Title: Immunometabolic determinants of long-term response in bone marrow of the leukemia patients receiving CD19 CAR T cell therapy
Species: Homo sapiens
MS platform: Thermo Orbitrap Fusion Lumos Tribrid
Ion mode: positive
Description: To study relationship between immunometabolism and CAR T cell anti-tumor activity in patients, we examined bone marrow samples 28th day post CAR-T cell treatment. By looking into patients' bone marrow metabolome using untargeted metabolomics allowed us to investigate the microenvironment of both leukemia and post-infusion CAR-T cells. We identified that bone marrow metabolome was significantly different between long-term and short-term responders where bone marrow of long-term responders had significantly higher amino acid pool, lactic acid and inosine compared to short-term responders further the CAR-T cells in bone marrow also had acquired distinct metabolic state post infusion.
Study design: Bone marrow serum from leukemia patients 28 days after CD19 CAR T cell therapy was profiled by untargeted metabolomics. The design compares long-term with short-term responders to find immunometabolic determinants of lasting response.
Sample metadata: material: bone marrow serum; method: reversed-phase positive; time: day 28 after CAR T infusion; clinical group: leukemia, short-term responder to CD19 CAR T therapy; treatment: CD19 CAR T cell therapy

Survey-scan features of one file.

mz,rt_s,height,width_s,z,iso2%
141.959,242,3.8e6,9,-,-
140.982,242,2.0e6,6,1,-
130.008,242,1.3e6,6,-,-
114.971,242,9.4e5,11,-,-
138.986,244,2.3e6,11,-,-
135.945,244,9.9e5,5,-,-
125.986,245,1.8e6,10,-,-
126.950,245,8.4e5,18,-,-
130.008,247,1.3e6,5,-,-
132.052,247,1.1e6,3,-,-
128.951,247,8.8e5,7,-,-
153.127,248,8.5e5,8,-,-
113.964,250,1.4e6,6,-,-
132.052,251,3.1e6,6,1,-
150.063,251,2.1e6,6,1,-
149.060,251,1.4e6,6,-,-
104.058,251,1.2e6,6,-,-
131.049,251,2.0e6,5,-,-
189.072,251,1.8e6,6,1,-
125.986,251,1.8e6,6,-,-
188.068,251,1.3e6,6,-,-
108.052,251,1.1e6,5,-,-
168.086,251,1.0e6,5,-,-
135.945,252,8.7e5,5,-,-
145.050,252,1.0e6,15,-,-
114.971,253,8.2e5,5,-,-
131.049,254,1.4e6,3,-,-
130.008,254,1.1e6,8,-,-
126.950,255,1.0e6,10,-,-
141.959,255,3.7e6,23,-,-
140.982,255,1.9e6,12,1,-
125.986,255,1.8e6,14,-,-
128.951,255,1.0e6,17,-,-
128.019,255,8.7e5,14,-,-
135.945,258,1.0e6,6,-,-
153.127,258,8.6e5,54,-,-
114.971,258,1.0e6,25,-,-
135.945,260,1.1e6,2,-,-
138.986,261,2.4e6,12,-,-
140.982,261,2.0e6,8,1,-
113.964,261,1.6e6,14,-,-
126.950,261,1.0e6,11,-,-
135.945,263,1.1e6,3,-,-
135.945,267,1.0e6,5,-,-
126.950,268,9.9e5,3,-,-
125.986,270,1.6e6,5,-,-
135.945,271,1.1e6,11,-,-
115.970,271,8.4e5,3,-,-
144.961,271,1.8e6,83,-,-
140.982,272,1.8e6,6,-,-
125.986,274,1.8e6,9,-,-
126.136,274,1.4e6,43,-,-
130.008,274,1.1e6,14,-,-
223.064,275,1.9e6,89,-,-
121.084,275,1.3e6,7,-,-
194.944,275,9.4e5,136,-,-
115.970,276,8.7e5,14,-,-
297.083,279,1.1e6,166,-,-
114.971,279,1.0e6,28,-,-
126.950,280,1.1e6,25,-,-
138.986,281,2.3e6,16,-,-
125.986,282,1.6e6,2,-,-
130.008,282,1.1e6,2,-,-
121.084,282,9.6e5,3,-,-
141.959,284,3.3e6,20,-,-
121.084,284,9.8e5,6,-,-
135.945,285,9.3e5,13,-,-
204.928,285,9.2e5,148,-,-
130.008,291,1.3e6,9,-,-
126.136,291,1.1e6,6,-,-
140.982,292,2.3e6,20,-,-
125.986,292,1.7e6,18,-,-
141.959,295,3.0e6,5,-,-
140.982,295,2.3e6,4,-,-
128.951,295,1.2e6,26,-,-
113.964,295,1.7e6,30,-,-
126.136,297,1.1e6,17,-,-
113.964,298,1.6e6,2,-,-
217.960,298,1.4e6,221,-,-
138.986,300,2.9e6,23,-,-
141.978,301,3.9e6,225,-,-
140.982,301,2.4e6,5,1,-
128.951,301,1.2e6,6,-,-
123.080,301,8.2e5,4,1,-
125.986,302,1.5e6,4,-,-
137.987,305,3.3e6,84,-,-
140.982,305,2.5e6,3,-,-
125.986,306,1.5e6,3,-,-
130.008,306,1.4e6,17,-,-
194.118,306,1.0e6,18,-,-
532.858,306,3.6e6,2,-,-
532.657,306,2.7e6,2,1,-
533.058,306,2.6e6,2,-,-
533.259,306,1.2e6,2,-,-
295.074,308,9.3e5,2,2,-
151.061,309,1.5e6,2,-,-
287.077,309,1.2e6,2,-,-
459.803,311,3.3e6,3,-,-
459.603,311,3.0e6,2,-,-
140.982,311,2.3e6,14,-,-
460.004,311,2.2e6,3,-,-
574.502,311,1.9e6,2,2,-
574.252,311,1.6e6,2,2,-
128.951,311,1.3e6,32,-,-
460.204,311,1.1e6,2,-,-
130.008,311,1.3e6,10,-,-
122.096,312,1.1e6,7,-,-
573.273,313,6.5e6,3,-,-
573.473,313,5.2e6,3,-,-
477.896,313,5.2e6,3,3,-
573.073,313,4.2e6,2,1,-
477.728,313,3.4e6,3,3,-
573.674,313,2.9e6,3,-,-
573.874,313,1.3e6,4,-,-
716.339,313,1.2e6,2,2,-
409.769,313,9.6e5,2,-,-
716.089,313,8.9e5,2,2,-
167.977,317,4.5e6,115,-,-
307.080,317,1.7e6,3,2,-
299.082,318,1.2e6,2,-,-
311.124,318,1.2e6,3,1,-
138.986,319,2.5e6,14,1,-
113.964,319,2.0e6,25,-,-
315.077,320,8.9e5,3,2,-
122.096,323,6.1e6,6,1,-
140.982,323,2.1e6,11,-,-
540.927,323,1.5e6,2,3,-
130.008,323,1.4e6,6,-,-
540.760,323,8.8e5,2,3,-
162.998,324,2.9e6,18,-,-
535.441,324,2.0e6,2,-,-
535.642,324,1.6e6,2,-,-
535.241,324,1.5e6,2,-,-
446.369,324,9.6e5,2,3,-
535.842,324,8.3e5,2,-,-
130.966,325,8.5e5,11,-,-
247.129,326,1.0e6,3,-,-
126.136,326,9.9e5,21,-,-
232.155,327,3.3e6,3,1,-
125.986,328,1.6e6,27,-,-
130.008,328,1.4e6,9,1,-
379.712,330,2.7e6,2,2,-
138.986,333,2.4e6,18,-,-
122.096,333,1.2e6,14,-,-
220.118,334,4.5e6,3,1,-
157.084,334,1.5e6,3,-,-
279.020,334,1.4e6,3,-,-
126.136,334,9.9e5,3,-,-
140.982,336,2.0e6,9,-,-
141.959,336,1.0e6,4,-,-
195.123,337,4.4e6,17,1,-
217.105,337,3.1e6,11,-,-
240.181,337,1.3e6,4,1,-
173.128,337,1.2e6,3,-,-
153.998,337,1.7e6,126,-,-
302.196,338,3.4e6,2,1,-
137.987,338,2.7e6,14,-,-
141.959,339,1.1e6,15,-,-
158.003,340,3.1e6,329,-,-
113.964,340,2.3e6,20,-,-
125.986,340,1.7e6,11,-,-
130.008,340,1.3e6,7,-,-
149.966,340,1.2e6,59,-,-
126.136,340,8.9e5,4,-,-
130.008,342,1.1e6,3,-,-
464.213,342,1.1e6,3,3,-
157.084,343,3.7e6,3,1,-
243.183,343,3.5e6,3,2,-
485.358,343,1.4e6,2,-,-
126.136,343,9.1e5,3,-,-
140.982,344,1.6e6,13,-,-
128.951,344,1.4e6,13,-,-
199.008,344,9.5e5,3,-,-
132.080,345,1.2e6,2,-,-
472.683,345,1.6e6,3,2,-
944.358,346,5.4e6,2,1,16
130.065,346,4.1e6,3,1,-
143.073,346,3.4e6,2,1,-
409.187,346,3.1e6,2,-,-
142.065,346,2.4e6,3,-,-
117.057,346,2.3e6,3,-,-
206.094,346,1.5e6,3,-,-
227.079,346,1.3e6,3,-,-
189.068,346,9.7e5,2,-,-
126.136,346,9.2e5,5,-,-
503.647,346,9.0e5,3,2,-
471.114,346,8.9e5,2,-,-
160.076,346,2.3e6,3,1,-
115.054,346,1.6e6,3,-,-
221.092,346,1.0e6,2,-,-
346.222,347,1.3e6,2,-,-
221.170,347,9.0e5,2,-,-
126.091,348,2.3e6,2,1,-
125.986,348,1.4e6,3,-,-
128.951,350,1.2e6,15,-,-
143.040,350,1.2e6,36,-,-
281.113,351,3.4e6,2,1,-
149.966,351,1.1e6,66,-,-
126.136,351,9.2e5,3,-,-
195.113,352,2.4e6,3,1,-
